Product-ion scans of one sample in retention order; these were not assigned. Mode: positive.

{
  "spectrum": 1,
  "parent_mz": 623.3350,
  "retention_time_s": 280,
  "MZ": [223.0504,224.0536,225.0565,271.2035,272.2087,273.2108,279.1134,280.1178,281.1196,335.1751,336.1781,337.1820,453.1202,454.1237,455.1248,509.1835,510.1869,511.1895,566.2459,567.2511],
  "relInt": [13,11,5,6,10,5,10,11,6,8,12,11,5,17,25,6,37,100,12,85]
}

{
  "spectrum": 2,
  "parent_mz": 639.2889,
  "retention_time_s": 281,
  "MZ": [223.0507,271.2049,272.2083,279.1134,280.1174,335.1762,336.1797,453.1201,454.1239,509.1817,510.1852,565.2451,566.2469,621.3070,622.3087],
  "relInt": [5,5,6,7,14,8,10,8,10,18,26,10,36,8,100]
}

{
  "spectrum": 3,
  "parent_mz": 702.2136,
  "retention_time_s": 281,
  "MZ": [207.0310,223.0620,266.9978,281.0499,297.0806,315.0934,341.0165,355.0689,371.0994,429.0841,445.1170,519.1373,643.2825,644.2908,667.1731,702.2088],
  "relInt": [6,15,15,23,10,4,32,70,62,50,48,3,7,9,11,100]
}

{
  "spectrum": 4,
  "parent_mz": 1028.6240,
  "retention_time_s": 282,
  "MZ": [509.1821,565.2456,621.3068,638.3337],
  "relInt": [5,7,100,31]
}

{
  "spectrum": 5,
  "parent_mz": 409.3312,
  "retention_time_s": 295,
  "MZ": [71.0906,149.0225,150.0261,165.0871,167.0341,168.0390,279.1595,280.1605,293.2059,392.2873,409.3275],
  "relInt": [5,100,47,4,17,5,5,6,5,57,47]
}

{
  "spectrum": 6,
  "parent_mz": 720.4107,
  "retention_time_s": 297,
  "MZ": [100.1129,184.0721,185.0759,330.1641,448.3428,465.3426,466.3490,616.1810,619.1682,621.2948,621.3143,660.1452,674.2298,702.5632,720.4099],
  "relInt": [8,11,2,1,1,3,5,4,1,2,4,2,1,2,100]
}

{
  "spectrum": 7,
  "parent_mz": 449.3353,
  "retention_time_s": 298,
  "MZ": [59.0638,350.3386,368.3434,408.3653,431.3916,431.4009,432.3325,449.3352],
  "relInt": [40,3,2,5,2,2,3,100]
}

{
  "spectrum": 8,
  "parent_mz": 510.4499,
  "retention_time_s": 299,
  "MZ": [85.0317,88.1154,184.0751,191.1799,419.3486,435.4003,451.3605,451.3965,469.3601,469.3898,475.4218,493.4176,510.4472],
  "relInt": [6,8,7,3,2,3,2,8,2,42,10,5,100]
}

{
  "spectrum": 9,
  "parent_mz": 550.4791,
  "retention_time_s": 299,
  "MZ": [88.1134,100.1110,118.1233,207.0296,429.3662,494.2536,515.4419,550.4839],
  "relInt": [30,2,1,3,1,14,1,100]
}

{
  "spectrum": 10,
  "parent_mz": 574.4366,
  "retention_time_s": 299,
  "MZ": [88.1104,301.1715,397.3408,402.4097,420.4288,539.4221],
  "relInt": [85,14,33,100,51,77]
}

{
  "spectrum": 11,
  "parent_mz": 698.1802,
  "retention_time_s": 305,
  "MZ": [521.1365,594.1683,638.1554,656.1641,698.1771],
  "relInt": [11,22,100,6,49]
}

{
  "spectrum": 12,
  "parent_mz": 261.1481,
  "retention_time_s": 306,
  "MZ": [88.1099,98.9746,99.9791,100.0385,140.0013,140.9992,141.0042,158.9903,158.9960,159.0326,159.9988,160.0355,201.0222,201.0598,226.1943,242.9688],
  "relInt": [6,100,60,7,12,8,20,9,24,26,31,39,37,15,10,11]
}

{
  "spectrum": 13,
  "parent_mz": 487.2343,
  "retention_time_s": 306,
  "MZ": [147.0153,165.0323,229.0007,305.0297,361.0854,361.1034,417.1605,487.2334],
  "relInt": [6,5,7,7,6,9,100,45]
}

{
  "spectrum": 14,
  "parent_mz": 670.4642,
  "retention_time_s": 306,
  "MZ": [119.0850,135.0823,239.2331,385.2921,481.3848,501.3548,519.3713,629.2990,653.3796,653.4107,653.4539,670.4613],
  "relInt": [19,5,10,43,6,25,59,5,5,5,100,48]
}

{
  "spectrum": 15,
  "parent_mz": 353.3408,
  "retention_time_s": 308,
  "MZ": [69.0730,69.0847,88.1145,113.0577,172.1339,236.2067,252.1396,270.1463,280.1002,282.2551,293.1522,353.3371],
  "relInt": [10,4,4,4,2,15,4,5,9,7,2,100]
}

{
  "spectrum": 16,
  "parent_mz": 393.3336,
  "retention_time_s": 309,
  "MZ": [57.0726,71.0901,113.1345,137.1310,149.0226,150.0258,151.0281,167.0316,168.0346,169.0386,280.1604,281.1672,310.1569,375.3622,393.3323],
  "relInt": [2,3,5,2,46,45,30,7,4,4,6,6,3,2,100]
}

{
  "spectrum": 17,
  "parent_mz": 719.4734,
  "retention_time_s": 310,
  "MZ": [99.0955,184.0731,185.0752,219.1711,228.0387,441.2936,465.3441,496.2850,514.4568,614.1797,616.1509,616.1793,616.4067,617.1830,618.1639,618.1858,638.4497,675.5250,675.5515,698.5182,699.5316,702.2573,702.4422,702.4617,719.4680],
  "relInt": [6,49,5,32,6,4,8,9,21,35,8,40,100,50,10,5,25,6,5,6,6,5,30,12,18]
}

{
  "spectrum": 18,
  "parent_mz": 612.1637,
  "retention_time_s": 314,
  "MZ": [207.0320,223.0631,281.0512,297.0812,299.0639,355.0693,371.0963,373.0814,595.1221,595.1426,612.1619],
  "relInt": [16,27,100,56,10,86,5,5,6,15,87]
}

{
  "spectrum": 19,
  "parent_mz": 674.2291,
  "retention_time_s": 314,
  "MZ": [557.1606,614.1791,616.1734],
  "relInt": [5,98,100]
}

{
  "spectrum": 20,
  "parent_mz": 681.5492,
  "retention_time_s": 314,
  "MZ": [468.4779,474.4700,492.4745,498.4843,621.3216,622.4730,681.5473],
  "relInt": [3,3,2,16,2,33,100]
}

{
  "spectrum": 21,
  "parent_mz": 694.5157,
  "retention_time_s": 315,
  "MZ": [74.0998,135.1124,219.1722,345.9995,407.2426,448.7856,474.4652,492.4751,493.4840,579.5351,621.3348,621.3518,624.4114,654.4114,664.9819,665.4741,677.4556,692.2984,694.5131],
  "relInt": [2,1,2,1,1,3,6,7,1,23,2,1,1,3,6,2,2,1,100]
}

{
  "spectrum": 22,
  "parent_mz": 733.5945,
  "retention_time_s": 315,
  "MZ": [184.0728,616.1788,675.5430,733.5842],
  "relInt": [24,8,100,38]
}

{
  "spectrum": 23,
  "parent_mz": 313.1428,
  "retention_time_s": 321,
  "MZ": [65.0427,91.0558,149.0239,149.0567,205.0856,313.1445],
  "relInt": [7,62,100,7,42,53]
}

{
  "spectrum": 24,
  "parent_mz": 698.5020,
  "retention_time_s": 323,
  "MZ": [119.0859,385.2897,514.4607,515.4653,519.3573,521.1313,594.1644,638.1544,638.4590,639.4517,653.4370,696.2834,698.5121],
  "relInt": [5,1,2,11,1,1,3,10,2,19,14,1,100]
}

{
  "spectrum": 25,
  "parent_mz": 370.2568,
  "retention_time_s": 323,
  "MZ": [93.0703,118.9253,162.9473,180.9611,222.0182,262.2557,294.2120,325.2892,353.2021,353.3155,353.3429,361.2416,361.2582,370.2567],
  "relInt": [1,3,18,7,4,21,4,1,6,4,9,2,12,100]
}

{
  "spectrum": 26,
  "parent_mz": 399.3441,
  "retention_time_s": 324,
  "MZ": [57.0749,59.0650,88.1148,101.0969,129.0522,199.0751,225.0941,299.1577,338.9637,363.2972,381.3049,382.3644],
  "relInt": [4,15,5,13,8,41,19,100,12,13,29,13]
}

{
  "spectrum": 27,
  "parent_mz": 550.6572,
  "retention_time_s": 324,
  "MZ": [59.0607,88.1106,100.1138,103.0851,104.0736,132.1352,133.0974,239.1366,239.1505,351.2617,351.2772,365.2947,431.3739,533.4598,550.6579],
  "relInt": [19,9,6,18,15,7,7,9,12,11,17,12,13,14,100]
}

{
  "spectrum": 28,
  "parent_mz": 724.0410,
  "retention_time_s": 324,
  "MZ": [540.4711,541.4760,664.4651,665.4666,724.0381],
  "relInt": [62,60,74,100,8]
}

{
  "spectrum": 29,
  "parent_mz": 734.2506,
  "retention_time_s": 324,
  "MZ": [616.1741,638.1620,674.2228,734.2521],
  "relInt": [100,5,21,10]
}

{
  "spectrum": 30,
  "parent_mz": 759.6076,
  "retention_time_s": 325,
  "MZ": [184.0731,699.5516,701.5588],
  "relInt": [56,6,100]
}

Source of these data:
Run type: pooled QC
Method: positive mode
Dataset: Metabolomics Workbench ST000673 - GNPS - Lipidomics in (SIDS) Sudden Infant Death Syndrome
